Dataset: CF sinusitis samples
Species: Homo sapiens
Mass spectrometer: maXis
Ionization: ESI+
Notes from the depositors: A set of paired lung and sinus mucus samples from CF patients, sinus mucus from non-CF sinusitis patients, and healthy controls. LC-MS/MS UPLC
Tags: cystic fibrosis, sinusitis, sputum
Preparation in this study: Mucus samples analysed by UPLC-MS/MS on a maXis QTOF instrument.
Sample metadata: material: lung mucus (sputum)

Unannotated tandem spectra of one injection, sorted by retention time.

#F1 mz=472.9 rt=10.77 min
116.0, 216
123.0, 186
132.0, 207
133.0, 195
135.0, 257
198.0, 182
201.0, 999
271.0, 186
375.1, 189
473.2, 176

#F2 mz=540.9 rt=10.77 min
135.0, 173
147.1, 165
162.1, 170
201.0, 999
227.0, 162
310.1, 159
336.9, 359
401.9, 162
493.6, 165
541.3, 165

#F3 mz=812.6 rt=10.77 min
150.1, 999
151.1, 199
159.0, 165
184.1, 276
227.0, 187
336.3, 120
336.9, 344
622.8, 115
647.5, 217
812.5, 127

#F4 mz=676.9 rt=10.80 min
162.1, 222
201.0, 968
227.0, 385
254.9, 222
266.0, 265
336.9, 999
337.2, 219
404.9, 361
461.3, 166
544.9, 188

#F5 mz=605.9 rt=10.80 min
111.1, 278
198.0, 510
201.0, 805
227.0, 261
266.0, 999
268.0, 278
315.2, 253
336.9, 434
362.9, 282
466.9, 266

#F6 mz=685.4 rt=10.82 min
135.0, 316
201.0, 516
216.9, 294
227.0, 705
273.1, 294
294.9, 339
298.9, 427
409.2, 322
496.3, 300
685.4, 999

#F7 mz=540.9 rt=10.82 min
159.0, 152
201.0, 999
227.0, 454
239.0, 150
266.0, 228
268.9, 147
283.3, 231
336.9, 189
537.6, 287
538.6, 155

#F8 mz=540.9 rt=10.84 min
135.0, 267
201.0, 999
225.1, 241
227.0, 517
266.0, 551
269.0, 340
271.0, 512
336.9, 973
538.6, 375
541.1, 254

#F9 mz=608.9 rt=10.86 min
110.1, 152
198.0, 162
201.0, 999
203.1, 173
227.0, 165
242.9, 146
271.0, 235
336.9, 230
500.9, 168
541.4, 154

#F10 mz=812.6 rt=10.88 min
150.1, 999
150.2, 164
201.0, 207
227.0, 473
336.9, 182
362.9, 255
404.9, 291
469.9, 167
647.5, 200
648.6, 180

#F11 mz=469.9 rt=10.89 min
130.0, 999
141.0, 309
194.0, 492
200.9, 411
201.0, 463
293.2, 309
295.2, 294
309.2, 316
311.1, 353
330.9, 338

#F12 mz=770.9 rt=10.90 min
139.1, 133
159.0, 244
184.1, 307
227.0, 999
294.9, 489
362.9, 645
430.9, 406
431.9, 129
494.6, 228
647.6, 196

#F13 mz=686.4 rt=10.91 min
130.0, 200
201.0, 348
225.2, 237
267.0, 229
294.9, 237
420.9, 274
486.3, 204
541.9, 366
619.5, 303
686.4, 999

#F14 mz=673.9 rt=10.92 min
159.0, 268
201.0, 999
226.9, 509
266.0, 253
267.0, 253
333.3, 222
336.9, 509
337.9, 198
494.6, 334
641.4, 233

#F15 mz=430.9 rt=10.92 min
152.0, 161
159.0, 999
160.0, 129
223.1, 154
227.0, 351
228.9, 121
311.3, 182
414.3, 146
429.3, 159
431.3, 194

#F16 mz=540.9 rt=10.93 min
130.0, 152
135.0, 303
201.0, 999
205.1, 129
226.9, 172
271.0, 129
333.2, 129
492.6, 191
540.9, 129
541.1, 140

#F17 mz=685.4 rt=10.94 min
133.0, 218
195.0, 259
227.0, 377
299.9, 241
301.1, 236
353.1, 286
404.9, 241
615.4, 277
683.4, 413
685.4, 999

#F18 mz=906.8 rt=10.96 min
216.9, 172
227.0, 336
363.9, 172
430.9, 999
498.9, 660
500.9, 247
566.9, 279
602.8, 150
624.8, 285
634.9, 277

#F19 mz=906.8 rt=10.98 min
227.0, 515
355.2, 213
362.9, 423
430.9, 999
431.9, 227
498.9, 654
566.9, 403
587.8, 234
597.4, 213
634.9, 366

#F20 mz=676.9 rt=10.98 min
159.0, 213
201.0, 999
227.0, 321
266.0, 267
269.0, 202
336.9, 639
426.9, 245
471.4, 206
474.9, 216
495.6, 213

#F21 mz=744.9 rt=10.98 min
184.1, 479
201.0, 851
227.0, 916
266.0, 502
294.9, 497
336.9, 999
353.9, 396
401.9, 497
742.5, 390
744.9, 721

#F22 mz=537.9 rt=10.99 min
130.0, 250
135.0, 323
159.0, 357
201.0, 568
227.0, 349
264.3, 999
271.0, 280
282.3, 405
351.3, 263
352.4, 297

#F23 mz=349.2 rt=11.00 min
173.0, 220
230.1, 142
282.9, 192
330.1, 220
347.3, 293
349.2, 999

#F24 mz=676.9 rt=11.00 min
134.0, 154
159.0, 286
201.0, 999
227.0, 393
266.0, 356
268.9, 219
271.0, 244
336.9, 286
404.9, 166
408.9, 185

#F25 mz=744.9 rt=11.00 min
135.0, 268
159.0, 477
184.1, 472
201.0, 673
227.0, 999
266.0, 577
271.0, 326
272.0, 368
336.9, 681
472.9, 376

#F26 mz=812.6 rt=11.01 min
150.1, 999
159.0, 282
227.0, 463
266.0, 259
336.9, 153
362.9, 183
404.9, 201
430.9, 221
640.8, 160
647.5, 193

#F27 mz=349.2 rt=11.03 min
130.0, 177
145.0, 201
164.9, 225
213.0, 48
240.1, 205
335.1, 233
347.2, 108
347.3, 128
349.2, 999
349.2, 201

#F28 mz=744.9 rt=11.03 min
201.0, 999
266.0, 394
266.3, 333
271.0, 518
336.9, 661
404.9, 476
430.9, 389
469.9, 384
615.8, 307
650.8, 312

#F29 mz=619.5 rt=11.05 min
165.1, 137
216.9, 114
226.9, 157
234.1, 120
266.0, 98
294.9, 104
298.9, 118
413.3, 114
436.8, 153
619.5, 999

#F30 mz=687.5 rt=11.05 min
135.0, 97
226.9, 97
353.2, 107
363.9, 103
430.9, 103
619.5, 999
620.5, 371
621.5, 147
683.5, 102
685.4, 326
